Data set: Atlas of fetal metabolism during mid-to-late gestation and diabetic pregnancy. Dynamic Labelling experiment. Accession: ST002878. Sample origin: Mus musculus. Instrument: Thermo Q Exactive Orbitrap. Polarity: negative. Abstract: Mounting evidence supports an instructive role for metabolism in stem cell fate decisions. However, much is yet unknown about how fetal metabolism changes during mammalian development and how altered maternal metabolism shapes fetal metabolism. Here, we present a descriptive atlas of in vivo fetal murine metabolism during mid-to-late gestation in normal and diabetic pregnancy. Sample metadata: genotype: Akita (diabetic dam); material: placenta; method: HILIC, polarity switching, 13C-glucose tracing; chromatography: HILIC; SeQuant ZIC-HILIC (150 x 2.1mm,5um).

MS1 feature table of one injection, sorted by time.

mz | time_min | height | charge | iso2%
144.9740 | 5.97 | 6.1e4 | - | -
198.9906 | 5.97 | 4.3e4 | - | -
116.9540 | 5.97 | 4.0e4 | - | -
141.0654 | 6.02 | 1.6e5 | - | -
193.0704 | 6.02 | 5.8e4 | - | -
258.0278 | 6.02 | 5.6e4 | - | -
202.0821 | 6.02 | 5.4e4 | - | -
137.0342 | 6.02 | 3.6e4 | - | -
250.1439 | 6.02 | 2.6e4 | - | -
432.8133 | 6.08 | 1.9e5 | - | -
476.8031 | 6.08 | 1.4e5 | - | -
514.7584 | 6.08 | 1.4e5 | - | -
416.8395 | 6.08 | 1.3e5 | - | -
209.0289 | 6.08 | 1.0e5 | - | -
498.7850 | 6.08 | 9.4e4 | - | -
340.8890 | 6.08 | 8.1e4 | - | -
362.8712 | 6.08 | 7.6e4 | - | -
441.8135 | 6.08 | 6.8e4 | - | -
434.8114 | 6.08 | 6.6e4 | - | -
516.7564 | 6.08 | 6.4e4 | - | -
161.0553 | 6.08 | 6.0e4 | - | -
112.9864 | 6.08 | 5.8e4 | - | -
206.0293 | 6.08 | 5.1e4 | - | -
478.8007 | 6.08 | 4.8e4 | - | -
403.8579 | 6.08 | 4.5e4 | - | -
414.8025 | 6.08 | 4.3e4 | - | -
240.9721 | 6.12 | 2.0e5 | - | -
303.9021 | 6.12 | 1.9e5 | - | -
97.0256 | 6.12 | 1.5e5 | - | -
438.8473 | 6.12 | 1.3e5 | - | -
194.9456 | 6.12 | 1.3e5 | - | -
516.8340 | 6.12 | 1.3e5 | - | -
150.0157 | 6.12 | 1.2e5 | - | -
440.9228 | 6.12 | 1.1e5 | - | -
287.9284 | 6.12 | 1.1e5 | - | -
416.8782 | 6.12 | 1.0e5 | - | -
359.8684 | 6.12 | 1.0e5 | - | -
280.1028 | 6.12 | 1.0e5 | - | -
113.0229 | 6.12 | 1.0e5 | - | -
478.8784 | 6.12 | 9.9e4 | - | -
136.0155 | 6.12 | 9.8e4 | - | -
101.0267 | 6.12 | 9.1e4 | - | -
258.9443 | 6.12 | 8.8e4 | - | -
296.9001 | 6.12 | 7.8e4 | - | -
500.8607 | 6.12 | 7.7e4 | - | -
341.8577 | 6.12 | 7.6e4 | - | -
123.0048 | 6.12 | 7.3e4 | - | -
344.8994 | 6.12 | 7.1e4 | - | -
418.9150 | 6.12 | 7.0e4 | - | -
332.8576 | 6.12 | 6.7e4 | - | -
174.9556 | 6.12 | 6.4e4 | - | -
599.9516 | 6.12 | 6.2e4 | - | -
343.8942 | 6.12 | 6.0e4 | - | -
462.0406 | 6.12 | 5.7e4 | - | -
234.9671 | 6.12 | 5.7e4 | - | -
196.0729 | 6.12 | 4.9e4 | - | -
422.8736 | 6.12 | 4.8e4 | - | -
262.9157 | 6.12 | 4.4e4 | - | -
305.9003 | 6.12 | 4.2e4 | - | -
322.9179 | 6.12 | 4.1e4 | - | -
262.9541 | 6.12 | 3.8e4 | - | -
272.9231 | 6.12 | 3.3e4 | - | -
130.0495 | 6.17 | 2.1e5 | - | -
119.0334 | 6.17 | 1.9e5 | - | -
181.0468 | 6.17 | 1.8e5 | - | -
204.0865 | 6.17 | 1.7e5 | - | -
220.0814 | 6.17 | 1.6e5 | - | -
423.2331 | 6.17 | 1.6e5 | - | -
206.1020 | 6.17 | 1.6e5 | - | -
222.9613 | 6.17 | 1.5e5 | - | -
153.0308 | 6.17 | 1.4e5 | - | -
507.1575 | 6.17 | 1.3e5 | - | -
185.0055 | 6.17 | 1.2e5 | - | -
231.0972 | 6.17 | 1.2e5 | - | -
112.9995 | 6.17 | 1.2e5 | - | -
100.0389 | 6.17 | 1.1e5 | - | -
402.1152 | 6.17 | 1.1e5 | - | -
434.8886 | 6.17 | 1.0e5 | - | -
181.9847 | 6.17 | 9.5e4 | - | -
281.0038 | 6.17 | 9.2e4 | - | -
178.9713 | 6.17 | 9.1e4 | - | -
383.2020 | 6.17 | 8.4e4 | - | -
306.0407 | 6.17 | 8.3e4 | - | -
278.9669 | 6.17 | 8.0e4 | - | -
245.0059 | 6.17 | 7.9e4 | - | -
361.9438 | 6.17 | 7.2e4 | - | -
327.1582 | 6.17 | 6.9e4 | - | -
175.0002 | 6.17 | 6.8e4 | - | -
136.0501 | 6.17 | 6.0e4 | - | -
344.0739 | 6.17 | 6.0e4 | - | -
183.0260 | 6.17 | 5.0e4 | - | -
302.9337 | 6.17 | 4.9e4 | - | -
142.0494 | 6.17 | 4.8e4 | - | -
395.9855 | 6.17 | 4.6e4 | - | -
96.0076 | 6.17 | 4.5e4 | - | -
93.0162 | 6.17 | 3.0e4 | - | -
211.0000 | 6.22 | 1.9e5 | - | -
220.1178 | 6.22 | 1.5e5 | - | -
128.0701 | 6.22 | 1.3e5 | - | -
116.0339 | 6.22 | 1.3e5 | - | -
